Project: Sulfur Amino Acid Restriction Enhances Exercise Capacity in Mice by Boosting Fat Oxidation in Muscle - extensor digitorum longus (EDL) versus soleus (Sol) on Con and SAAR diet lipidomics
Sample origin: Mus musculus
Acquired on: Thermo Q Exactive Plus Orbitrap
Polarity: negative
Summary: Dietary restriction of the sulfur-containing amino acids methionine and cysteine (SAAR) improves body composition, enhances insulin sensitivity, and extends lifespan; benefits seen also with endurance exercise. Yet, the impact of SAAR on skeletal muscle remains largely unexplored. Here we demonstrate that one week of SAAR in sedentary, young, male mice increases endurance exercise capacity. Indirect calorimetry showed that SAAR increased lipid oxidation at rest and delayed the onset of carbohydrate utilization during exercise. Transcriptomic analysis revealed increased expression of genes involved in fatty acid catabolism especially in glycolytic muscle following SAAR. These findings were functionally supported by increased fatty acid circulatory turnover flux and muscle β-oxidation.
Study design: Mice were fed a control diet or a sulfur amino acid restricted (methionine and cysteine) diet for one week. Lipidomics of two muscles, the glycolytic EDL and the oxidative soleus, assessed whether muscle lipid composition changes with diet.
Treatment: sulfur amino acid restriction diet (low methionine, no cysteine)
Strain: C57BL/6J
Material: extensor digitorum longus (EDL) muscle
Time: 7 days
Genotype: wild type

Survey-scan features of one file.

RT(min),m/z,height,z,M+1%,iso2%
20.21,747.645,6.1e4,-,-,-
20.21,756.671,6.1e4,-,-,-
20.21,401.181,5.6e4,-,-,-
20.23,269.140,7.1e4,-,-,-
20.23,443.261,5.8e4,-,-,-
20.23,963.909,5.3e4,-,-,-
20.23,425.257,4.8e4,-,-,-
20.26,212.982,6.9e4,-,-,-
20.26,498.171,6.2e4,-,-,-
20.26,299.114,6.1e4,-,-,-
20.26,292.025,5.8e4,-,-,-
20.26,224.951,5.1e4,-,-,-
20.26,597.401,4.8e4,-,-,-
20.28,312.299,6.9e4,-,-,-
20.28,473.239,6.3e4,-,-,-
20.28,443.228,5.6e4,-,-,-
20.28,253.145,5.3e4,-,-,-
20.28,299.223,4.8e4,-,-,-
20.28,205.090,4.8e4,-,-,-
20.30,285.171,6.3e4,-,-,-
20.30,236.096,6.2e4,-,-,-
20.33,702.618,8.3e4,-,-,-
20.33,493.265,6.0e4,-,-,-
20.33,225.113,5.8e4,-,-,-
20.33,796.542,5.6e4,-,-,-
20.33,982.773,5.5e4,-,-,-
20.33,415.197,5.5e4,-,-,-
20.33,992.816,5.4e4,-,-,-
20.33,401.218,5.0e4,-,-,-
20.33,299.202,4.9e4,-,-,-
20.33,271.082,4.5e4,-,-,-
20.35,893.739,6.4e4,-,-,-
20.35,269.103,6.4e4,-,-,-
20.35,297.171,5.8e4,-,-,-
20.35,660.918,5.7e4,-,-,-
20.35,355.140,5.5e4,-,-,-
20.35,680.637,5.5e4,-,-,-
20.37,255.365,8.9e4,-,-,-
20.37,552.342,6.6e4,-,-,-
20.37,213.077,5.4e4,-,-,-
